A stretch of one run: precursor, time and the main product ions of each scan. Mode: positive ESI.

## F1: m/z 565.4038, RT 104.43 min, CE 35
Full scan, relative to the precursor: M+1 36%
194.972:149 209.028:182 221.082:250 261.242:131 311.241:166 327.339:149 357.379:277 365.390:133 385.239:274 473.378:507 509.454:403 510.510:148 547.489:999 548.580:292

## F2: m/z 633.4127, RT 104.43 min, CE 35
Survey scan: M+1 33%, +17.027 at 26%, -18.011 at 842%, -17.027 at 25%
251.173:171 287.327:147 313.351:299 353.066:132 398.409:133 440.932:149 573.605:182 587.716:166 596.587:180 597.495:254 599.219:494 600.072:204 614.567:676 615.631:999

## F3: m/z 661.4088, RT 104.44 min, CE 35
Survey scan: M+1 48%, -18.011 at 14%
323.752:277 337.346:161 341.388:203 375.279:170 389.274:222 437.312:225 563.758:162 597.507:172 603.459:442 614.574:158 615.612:933 628.638:305 633.415:268 643.434:999

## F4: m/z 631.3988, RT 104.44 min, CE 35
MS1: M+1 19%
221.121:298 274.341:157 327.367:137 475.503:149 538.372:524 556.611:184 569.997:137 581.742:159 587.685:172 594.491:379 598.472:220 612.476:764 613.597:999 614.846:161

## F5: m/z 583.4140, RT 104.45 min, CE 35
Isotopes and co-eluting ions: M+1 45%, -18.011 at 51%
207.204:75 209.169:70 221.182:191 283.231:89 301.253:78 375.441:183 379.281:67 385.356:67 403.402:130 491.424:369 509.497:97 547.586:111 564.642:239 565.509:999

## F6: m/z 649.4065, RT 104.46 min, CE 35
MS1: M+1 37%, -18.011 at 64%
234.235:173 237.094:278 299.319:238 341.179:203 424.310:286 579.889:178 589.337:318 591.340:193 592.531:765 603.496:248 615.744:353 616.553:427 630.498:901 631.579:999

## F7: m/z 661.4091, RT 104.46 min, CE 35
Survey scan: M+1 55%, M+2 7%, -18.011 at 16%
312.305:196 345.298:647 367.294:254 437.409:459 505.483:234 559.588:245 560.693:198 569.487:589 597.596:525 603.708:178 605.582:179 615.631:999 642.668:777 643.674:839

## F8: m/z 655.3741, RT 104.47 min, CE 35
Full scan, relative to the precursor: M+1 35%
359.377:37 399.148:30 417.421:40 474.433:34 492.304:50 493.494:68 549.365:208 563.501:274 579.667:46 595.489:54 597.330:999 609.560:30 636.476:415 637.470:439

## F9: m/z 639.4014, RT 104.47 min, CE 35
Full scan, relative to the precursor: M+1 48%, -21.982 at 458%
283.124:23 331.121:72 332.271:28 388.198:23 441.353:55 529.432:52 533.412:90 547.548:120 552.174:26 563.376:237 581.512:999 603.475:75 620.953:40 621.621:423

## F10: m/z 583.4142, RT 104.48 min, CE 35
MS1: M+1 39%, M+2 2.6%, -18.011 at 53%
209.035:76 221.115:286 223.123:76 238.888:69 247.240:100 283.195:73 375.299:158 379.334:69 403.318:128 490.889:183 491.517:305 547.516:147 564.382:165 565.490:999

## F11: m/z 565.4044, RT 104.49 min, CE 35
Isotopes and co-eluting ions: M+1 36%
207.136:149 221.141:290 247.004:183 265.152:135 271.063:481 299.304:145 357.378:324 371.349:256 385.461:157 433.443:146 473.480:465 491.374:153 509.415:378 547.533:999

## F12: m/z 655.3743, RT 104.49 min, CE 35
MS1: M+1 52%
417.356:52 474.369:38 491.508:47 492.419:41 505.329:45 531.449:41 549.313:202 563.440:329 579.443:104 594.367:57 596.896:250 597.579:999 636.458:389 637.488:422

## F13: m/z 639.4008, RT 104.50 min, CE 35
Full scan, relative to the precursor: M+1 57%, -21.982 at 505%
305.328:51 383.429:27 457.443:58 489.558:28 515.490:42 529.441:28 533.456:49 546.810:38 547.599:151 563.444:161 580.381:27 581.477:999 620.813:61 621.550:444

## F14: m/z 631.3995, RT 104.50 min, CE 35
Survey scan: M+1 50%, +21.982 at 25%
249.165:279 286.059:287 327.387:395 467.491:296 479.405:388 537.435:400 559.703:309 587.344:300 595.412:287 598.619:889 602.411:314 612.556:999 613.198:653 614.007:510

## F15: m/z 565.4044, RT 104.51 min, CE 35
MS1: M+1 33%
209.174:209 271.144:357 340.695:248 357.397:355 359.191:185 385.329:249 473.405:409 477.454:204 505.371:188 506.319:239 507.579:185 509.547:266 521.403:180 547.486:999

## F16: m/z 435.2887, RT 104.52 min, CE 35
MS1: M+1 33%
209.119:128 233.192:140 253.186:176 285.348:139 299.140:481 300.217:568 301.298:149 335.237:181 359.188:166 361.203:173 375.358:216 377.351:523 399.159:230 417.246:999

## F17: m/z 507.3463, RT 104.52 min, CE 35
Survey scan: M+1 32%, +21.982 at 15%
159.050:92 195.079:96 199.084:115 221.174:188 222.985:96 237.074:101 281.239:584 299.145:189 327.265:93 415.296:373 449.493:219 471.503:212 488.537:116 489.507:999

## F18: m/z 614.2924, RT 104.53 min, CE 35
233.215:146 311.197:181 415.392:272 435.529:146 471.472:135 507.481:134 509.579:128 540.054:223 555.207:279 556.578:168 567.553:221 595.429:999 596.478:828 597.341:141

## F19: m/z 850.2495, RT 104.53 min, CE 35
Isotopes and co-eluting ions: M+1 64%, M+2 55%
442.436:183 479.445:163 519.391:161 539.561:166 553.638:200 555.244:172 577.526:216 665.617:357 719.535:177 724.762:184 789.643:163 791.707:165 831.711:999 832.766:171

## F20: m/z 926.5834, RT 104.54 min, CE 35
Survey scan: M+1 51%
669.671:119 717.231:162 753.566:119 769.569:120 791.894:389 793.477:153 866.076:113 867.639:999 868.316:204 879.873:138 881.780:143 907.271:144 907.906:436 908.684:193

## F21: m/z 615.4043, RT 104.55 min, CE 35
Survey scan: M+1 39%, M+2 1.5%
221.142:388 233.202:156 286.140:393 287.207:181 378.288:143 379.291:163 523.390:270 524.444:923 525.528:280 537.448:135 580.515:168 581.520:203 598.469:781 599.524:999

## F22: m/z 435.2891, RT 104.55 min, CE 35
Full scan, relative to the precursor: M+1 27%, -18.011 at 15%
227.101:88 233.126:205 234.996:94 287.186:92 299.279:430 300.209:410 301.332:203 315.331:86 351.170:98 361.219:106 375.271:168 377.444:386 417.465:999 420.498:97

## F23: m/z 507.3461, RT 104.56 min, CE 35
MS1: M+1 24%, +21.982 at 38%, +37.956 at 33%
207.219:286 209.129:173 223.235:146 225.246:137 235.248:183 237.007:173 281.273:666 299.324:266 349.383:127 415.396:398 433.416:152 449.475:258 471.459:186 489.485:999

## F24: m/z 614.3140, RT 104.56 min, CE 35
223.102:152 295.221:142 322.296:192 497.394:151 509.597:197 521.474:137 525.046:134 525.672:145 553.330:176 555.518:220 557.684:137 567.583:337 595.483:999 596.422:313

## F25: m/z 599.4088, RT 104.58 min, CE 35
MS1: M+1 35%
209.198:53 221.146:144 281.332:53 299.244:62 364.334:47 365.348:43 377.231:53 391.332:56 441.399:73 507.437:999 508.420:277 563.407:76 581.492:459 582.616:182

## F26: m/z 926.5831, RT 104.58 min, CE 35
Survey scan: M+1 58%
493.656:280 619.557:187 657.496:268 660.372:179 734.598:207 783.465:167 791.627:458 792.674:333 837.723:194 840.512:191 867.635:999 868.740:766 907.626:680 908.834:699

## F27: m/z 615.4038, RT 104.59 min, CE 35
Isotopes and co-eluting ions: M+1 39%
221.166:320 222.156:120 233.215:122 286.235:318 287.253:207 378.269:132 523.459:269 524.433:999 525.390:145 537.355:112 580.355:129 581.494:168 598.508:971 599.561:731

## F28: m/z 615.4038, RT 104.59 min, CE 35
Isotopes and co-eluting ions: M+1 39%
221.206:180 233.187:89 247.313:73 285.295:88 286.283:203 287.278:107 377.326:116 378.350:80 389.284:83 441.308:74 523.371:999 524.525:332 597.504:478 598.515:225

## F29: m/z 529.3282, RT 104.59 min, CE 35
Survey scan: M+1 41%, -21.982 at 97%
393.235:867 394.427:126 395.361:999 510.440:11 511.499:12

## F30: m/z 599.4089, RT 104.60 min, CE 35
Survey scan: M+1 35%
209.045:58 221.082:186 281.239:46 299.216:57 377.322:79 391.377:47 441.385:75 489.486:51 493.418:51 507.407:999 508.399:295 563.438:98 581.460:459 582.520:152

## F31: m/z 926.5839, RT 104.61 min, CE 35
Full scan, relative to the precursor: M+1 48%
493.502:173 503.469:114 567.394:173 585.442:999 587.252:117 600.978:97 764.685:117 792.845:147 839.631:220 869.090:218 869.859:169 883.759:110 908.669:383 909.643:364

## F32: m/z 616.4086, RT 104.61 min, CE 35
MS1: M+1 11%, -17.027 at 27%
207.227:83 221.076:241 233.194:88 286.218:258 287.187:138 377.463:94 378.459:75 389.236:94 523.394:999 524.392:280 557.510:76 579.504:165 597.511:626 598.516:216

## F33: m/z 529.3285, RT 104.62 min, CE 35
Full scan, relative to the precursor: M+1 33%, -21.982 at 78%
393.261:931 395.400:999 511.416:20

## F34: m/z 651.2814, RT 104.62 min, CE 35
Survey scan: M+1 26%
271.048:95 519.204:77 533.384:33 547.484:15 575.402:37 591.397:512 592.621:128 593.410:999 594.419:138 617.642:26 619.324:69 623.494:17 632.432:24 633.466:37

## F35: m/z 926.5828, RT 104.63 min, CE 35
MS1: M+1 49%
585.588:999 597.508:211 683.168:147 703.641:152 776.025:138 792.636:299 839.126:209 840.988:146 866.990:248 868.183:288 868.907:350 869.610:170 908.872:778 910.087:148

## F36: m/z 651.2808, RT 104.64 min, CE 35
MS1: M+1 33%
271.127:84 515.224:18 519.255:52 533.447:25 547.416:17 575.520:33 591.393:509 592.565:106 593.453:999 594.432:152 617.373:36 619.409:53 623.514:18 633.470:25

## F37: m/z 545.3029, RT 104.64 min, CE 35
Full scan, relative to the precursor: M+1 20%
231.103:255 409.264:608 410.360:462 411.184:999 483.478:247 487.576:793 498.476:423 499.386:327 501.417:371 513.688:298 517.520:405 526.472:706 527.520:958 537.093:272

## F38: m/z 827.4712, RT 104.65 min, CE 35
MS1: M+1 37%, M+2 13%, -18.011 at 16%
497.174:141 500.369:214 535.406:342 547.373:148 549.247:999 569.287:147 576.590:161 740.001:160 766.563:137 767.809:136 768.894:141 769.872:187 808.675:267 809.787:338

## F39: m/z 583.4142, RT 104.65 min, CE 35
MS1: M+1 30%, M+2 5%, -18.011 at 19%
281.207:80 283.264:76 323.335:80 337.220:86 373.387:68 397.193:73 492.336:249 493.448:310 511.480:141 527.542:94 529.327:82 548.800:70 566.495:376 567.433:999

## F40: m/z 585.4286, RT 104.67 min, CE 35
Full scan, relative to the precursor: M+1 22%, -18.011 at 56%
209.121:114 221.088:102 275.798:105 281.317:101 345.414:111 371.088:102 461.372:128 475.265:102 492.291:443 493.564:319 525.431:97 548.468:133 566.496:532 567.468:999

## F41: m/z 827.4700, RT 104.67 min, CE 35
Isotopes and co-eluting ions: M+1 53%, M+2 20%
331.036:246 406.461:190 493.029:177 535.348:567 547.196:245 549.370:977 594.508:221 654.676:286 683.217:260 725.777:270 739.586:231 769.748:999 808.765:245 809.712:606

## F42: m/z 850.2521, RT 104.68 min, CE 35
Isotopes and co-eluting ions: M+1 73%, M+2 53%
399.312:195 445.108:245 554.551:183 555.507:195 565.570:199 567.653:244 635.945:209 715.537:221 723.493:184 765.635:207 775.853:251 830.094:224 831.743:999 832.659:319

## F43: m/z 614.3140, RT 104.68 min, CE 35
411.479:285 425.081:281 499.528:291 513.491:246 521.611:532 539.284:246 553.395:356 555.348:502 556.791:315 567.858:498 569.569:263 577.693:574 595.492:999 596.537:517

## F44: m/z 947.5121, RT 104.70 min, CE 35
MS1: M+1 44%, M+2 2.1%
439.470:36 566.407:61 669.444:999 697.310:435 785.469:183 798.303:40 846.696:36 887.803:54 889.578:37 900.769:54 901.784:63 916.896:59 928.700:84 929.736:103

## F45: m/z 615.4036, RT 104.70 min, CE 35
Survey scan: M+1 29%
207.161:92 221.223:155 233.111:87 286.266:237 313.253:78 377.359:108 389.394:104 407.305:75 441.417:70 523.408:999 541.412:80 579.171:82 596.442:115 597.548:594

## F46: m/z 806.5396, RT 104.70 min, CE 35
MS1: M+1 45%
444.281:410 531.844:338 548.639:494 551.557:436 577.551:602 643.621:999 672.713:401 745.873:789 747.755:767 748.493:506 762.529:515 782.379:332 787.614:901 788.552:898

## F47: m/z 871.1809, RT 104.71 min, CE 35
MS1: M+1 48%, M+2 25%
559.489:240 669.760:239 699.823:188 707.670:696 708.486:297 717.053:180 743.565:287 782.323:204 810.749:265 812.903:370 825.826:262 838.600:231 852.631:447 853.701:999

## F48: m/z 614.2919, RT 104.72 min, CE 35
424.971:134 455.336:231 493.312:139 521.500:155 525.543:287 539.547:199 551.717:150 553.579:264 555.313:428 567.689:257 568.605:159 585.712:156 595.470:999 596.554:540

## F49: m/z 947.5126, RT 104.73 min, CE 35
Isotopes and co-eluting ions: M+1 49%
449.863:39 566.523:44 635.744:41 637.661:29 664.806:36 669.326:999 697.434:345 774.344:32 785.639:126 884.402:41 900.738:63 901.745:28 928.381:47 929.662:49

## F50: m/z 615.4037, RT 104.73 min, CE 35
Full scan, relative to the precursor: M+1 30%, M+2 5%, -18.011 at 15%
221.077:156 286.312:255 287.118:90 289.082:86 299.293:80 377.262:177 389.271:99 505.428:108 522.745:144 523.427:999 557.513:126 579.494:152 596.957:296 597.601:523

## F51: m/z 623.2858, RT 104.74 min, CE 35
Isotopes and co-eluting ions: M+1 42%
531.317:18 533.335:65 535.408:21 545.369:42 563.320:173 564.403:18 565.570:30 573.339:37 577.393:19 591.419:35 593.456:16 595.430:23 605.378:999 606.454:86

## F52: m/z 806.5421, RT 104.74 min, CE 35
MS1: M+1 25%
465.469:233 531.169:329 549.850:268 551.340:244 642.600:698 648.425:221 690.101:232 702.484:338 705.628:292 747.331:999 771.821:235 778.784:384 787.544:462 788.603:801

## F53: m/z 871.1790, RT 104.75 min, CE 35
521.414:250 559.452:308 598.474:432 623.650:321 654.961:243 659.435:285 699.496:309 708.604:280 727.647:331 781.828:206 783.449:476 785.802:190 853.851:999 854.706:261

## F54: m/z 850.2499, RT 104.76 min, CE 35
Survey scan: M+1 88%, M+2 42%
318.073:272 516.487:215 557.446:234 585.775:202 596.320:387 605.993:214 642.309:259 665.435:208 690.611:211 740.696:220 791.956:283 793.706:425 805.745:331 832.631:999

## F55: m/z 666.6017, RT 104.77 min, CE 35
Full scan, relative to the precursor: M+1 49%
317.281:225 373.995:344 408.250:272 465.380:200 483.791:247 513.708:312 514.310:198 554.426:320 594.581:394 606.761:220 609.247:822 610.405:591 630.345:351 648.777:999

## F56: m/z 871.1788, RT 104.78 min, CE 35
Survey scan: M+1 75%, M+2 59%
501.326:200 538.311:197 545.799:251 557.704:212 561.632:227 575.474:365 616.754:186 699.716:261 708.125:772 708.969:240 717.406:245 812.952:420 852.758:457 853.698:999

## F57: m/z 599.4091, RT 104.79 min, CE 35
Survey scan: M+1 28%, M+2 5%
209.107:66 221.139:190 222.184:96 237.282:72 352.406:111 442.382:80 490.474:72 507.307:187 508.406:999 509.523:194 520.438:179 564.445:148 582.543:721 583.471:221

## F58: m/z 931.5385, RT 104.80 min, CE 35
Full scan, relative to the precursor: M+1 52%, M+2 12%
347.098:14 405.291:24 491.355:75 519.380:35 653.436:999 654.547:21 681.440:418 682.566:15 769.632:94 912.590:11

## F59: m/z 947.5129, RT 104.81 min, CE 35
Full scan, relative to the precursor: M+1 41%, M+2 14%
415.338:55 653.566:84 659.577:48 669.345:999 670.482:368 697.458:432 698.569:91 745.811:50 785.570:86 789.309:73 813.165:46 887.401:62 929.645:71 930.750:88

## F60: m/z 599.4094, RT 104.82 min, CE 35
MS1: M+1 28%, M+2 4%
221.167:158 222.099:68 237.122:63 352.353:141 365.386:60 378.349:71 442.442:51 507.417:229 508.420:999 509.541:140 520.488:127 564.468:116 582.508:670 583.469:200

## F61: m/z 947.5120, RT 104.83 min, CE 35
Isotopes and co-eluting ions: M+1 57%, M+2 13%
637.661:40 638.688:44 647.541:55 669.337:999 670.472:178 697.393:349 698.256:43 773.800:37 785.580:46 871.612:42 873.185:54 877.672:38 902.498:41 929.500:56

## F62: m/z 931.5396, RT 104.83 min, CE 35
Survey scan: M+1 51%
347.287:20 405.146:17 491.393:67 519.510:37 653.473:999 654.572:24 681.486:432 769.570:97

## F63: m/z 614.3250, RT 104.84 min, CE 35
379.456:141 383.347:150 413.148:132 441.148:163 509.554:202 521.424:163 523.203:130 541.553:185 553.552:188 555.524:223 567.697:443 568.554:131 595.434:999 596.448:184

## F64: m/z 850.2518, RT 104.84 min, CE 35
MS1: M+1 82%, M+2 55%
556.596:292 557.404:240 595.366:422 669.551:332 679.618:260 681.046:563 717.590:345 763.573:346 774.069:332 806.493:308 807.640:569 822.739:265 832.776:999 833.689:775

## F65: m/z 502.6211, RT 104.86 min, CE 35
305.203:207 366.297:209 405.123:167 415.425:358 444.343:759 458.298:280 459.396:210 460.229:205 461.095:176 474.444:412 482.124:297 484.386:999 485.788:269 487.340:179

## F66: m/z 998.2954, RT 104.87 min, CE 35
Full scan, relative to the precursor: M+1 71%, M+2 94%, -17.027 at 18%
551.437:286 670.184:326 671.462:255 672.069:265 696.640:373 703.068:370 725.631:300 923.904:243 937.652:297 951.875:260 953.086:366 953.729:334 979.709:999 980.625:366

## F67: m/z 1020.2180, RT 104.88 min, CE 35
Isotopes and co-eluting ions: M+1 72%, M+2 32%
642.473:363 743.507:260 818.510:324 825.385:262 831.552:358 860.020:432 887.681:260 916.589:285 938.405:329 945.497:786 973.635:268 983.573:382 1001.510:999 1002.471:443

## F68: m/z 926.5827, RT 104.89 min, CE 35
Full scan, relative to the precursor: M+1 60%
552.962:155 586.738:161 603.697:160 645.060:163 671.000:154 825.904:220 840.638:183 853.634:282 865.971:184 867.944:290 869.744:579 870.802:219 909.710:999 910.880:405

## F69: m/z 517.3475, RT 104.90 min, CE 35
202.997:165 346.859:137 397.359:174 429.403:255 454.846:149 457.352:342 459.353:750 470.542:235 471.427:134 472.896:245 489.675:384 498.662:523 499.555:999 502.394:162

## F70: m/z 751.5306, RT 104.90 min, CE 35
259.021:296 370.195:228 380.381:293 393.185:388 503.431:258 578.447:219 579.600:260 587.355:634 619.643:320 690.794:407 691.510:679 693.715:452 715.572:370 733.562:999

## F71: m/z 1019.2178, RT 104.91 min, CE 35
549.609:420 681.298:181 695.663:999 701.511:145 749.670:257 752.792:150 836.352:187 931.648:158 932.848:133 976.968:187 992.236:199 1002.501:268 1003.625:254 1004.470:145

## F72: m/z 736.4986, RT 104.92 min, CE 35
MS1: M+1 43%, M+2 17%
363.651:123 506.443:140 523.402:464 524.432:213 527.284:232 633.522:174 648.707:183 662.559:124 664.770:139 674.259:133 676.417:412 679.710:152 717.883:967 718.771:999

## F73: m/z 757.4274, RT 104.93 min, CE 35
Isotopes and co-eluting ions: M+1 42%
267.276:220 443.349:352 507.401:817 517.806:195 539.843:244 572.562:425 613.475:242 681.949:204 696.797:273 697.699:345 699.854:491 711.854:216 738.686:999 739.771:973

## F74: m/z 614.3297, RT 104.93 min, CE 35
411.417:116 439.466:120 441.307:124 447.536:137 479.233:116 499.493:133 521.399:374 525.527:161 553.506:207 555.533:231 567.439:449 569.581:154 595.540:999 596.573:248

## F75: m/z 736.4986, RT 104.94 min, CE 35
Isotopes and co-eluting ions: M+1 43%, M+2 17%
423.136:182 443.538:153 491.448:214 541.580:215 553.641:194 563.344:186 593.330:176 601.547:164 623.542:185 665.798:168 677.482:237 679.777:186 680.701:167 719.543:999

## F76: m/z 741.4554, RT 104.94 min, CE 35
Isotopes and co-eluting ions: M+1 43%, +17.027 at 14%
491.336:999

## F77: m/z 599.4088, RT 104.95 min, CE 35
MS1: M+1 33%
209.115:70 221.134:162 237.204:43 281.319:65 365.278:46 377.290:47 391.242:46 415.480:41 441.347:62 489.440:52 493.483:48 507.523:999 563.443:65 581.529:457

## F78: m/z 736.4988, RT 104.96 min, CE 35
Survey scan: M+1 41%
453.320:172 492.494:169 522.482:209 523.583:492 524.553:249 548.621:285 656.409:299 675.142:274 676.450:999 677.680:193 706.457:202 717.866:432 718.632:841 719.635:213

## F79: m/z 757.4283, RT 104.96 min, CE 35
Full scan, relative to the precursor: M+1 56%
265.067:151 271.016:208 293.331:130 507.340:999 594.423:190 654.876:134 669.455:263 697.614:449 699.852:333 710.792:149 720.414:174 725.431:149 738.425:287 739.727:376

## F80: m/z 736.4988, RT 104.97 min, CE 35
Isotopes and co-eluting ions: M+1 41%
395.333:203 509.390:189 536.189:163 553.326:217 557.438:477 609.646:174 649.635:416 673.516:229 677.459:795 679.750:361 691.506:560 705.472:230 719.736:999 720.673:204

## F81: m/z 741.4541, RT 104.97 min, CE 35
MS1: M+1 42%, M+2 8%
491.377:999 492.342:11

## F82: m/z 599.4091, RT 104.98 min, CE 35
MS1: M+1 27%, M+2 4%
221.089:148 237.182:50 281.270:62 299.276:47 359.364:46 364.298:56 377.186:67 391.323:56 441.369:74 489.458:43 493.303:42 507.415:999 563.566:74 581.458:447

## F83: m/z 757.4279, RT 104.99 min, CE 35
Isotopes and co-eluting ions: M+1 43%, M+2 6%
507.322:999 508.379:390 606.615:58 631.660:61 670.663:75 685.603:115 697.579:118 699.755:162 700.550:86 712.714:82 713.759:107 714.694:103 739.511:448 740.535:165

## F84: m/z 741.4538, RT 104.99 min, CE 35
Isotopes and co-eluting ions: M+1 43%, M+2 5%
491.329:999 492.362:236

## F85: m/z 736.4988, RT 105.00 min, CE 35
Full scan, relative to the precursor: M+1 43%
424.822:209 465.192:193 533.447:230 539.588:176 549.500:202 564.090:176 565.603:203 638.708:468 675.766:259 678.679:358 692.571:365 705.945:260 719.760:999 720.660:608

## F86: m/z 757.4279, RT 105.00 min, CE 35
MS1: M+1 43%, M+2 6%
501.526:247 508.371:677 509.406:374 625.421:660 629.517:276 698.074:327 699.440:484 700.439:298 701.705:276 713.433:224 714.647:389 715.544:239 740.594:277 741.750:999

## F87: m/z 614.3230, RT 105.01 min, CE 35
213.204:246 305.215:489 358.290:999 372.048:386 459.549:489 467.296:337 494.227:383 538.231:347 564.355:185 583.276:502 586.295:593 595.662:404 596.292:271 597.162:897

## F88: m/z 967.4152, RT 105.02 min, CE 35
637.741:307 655.375:999 766.654:314 923.366:195 936.586:787 948.510:610 949.532:183

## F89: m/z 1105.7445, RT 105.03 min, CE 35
833.423:726 919.489:999

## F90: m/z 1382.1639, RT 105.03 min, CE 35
908.494:999 1322.195:819

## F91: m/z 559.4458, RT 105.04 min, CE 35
197.966:476 279.202:435 287.333:397 309.063:276 466.652:999 477.284:426 484.761:320 495.827:300 501.338:674 513.490:174 516.661:380 540.635:274 541.545:848 542.473:404

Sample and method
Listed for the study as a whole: Petroselinum crispum, blank sample
MS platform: LTQ-FT (Thermo Fisher Scientific)
Sample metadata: treatment: cultivation shelf grown; organism: Petroselinum crispum; tissue: shoot
Title: LC-MS analysis of parsley
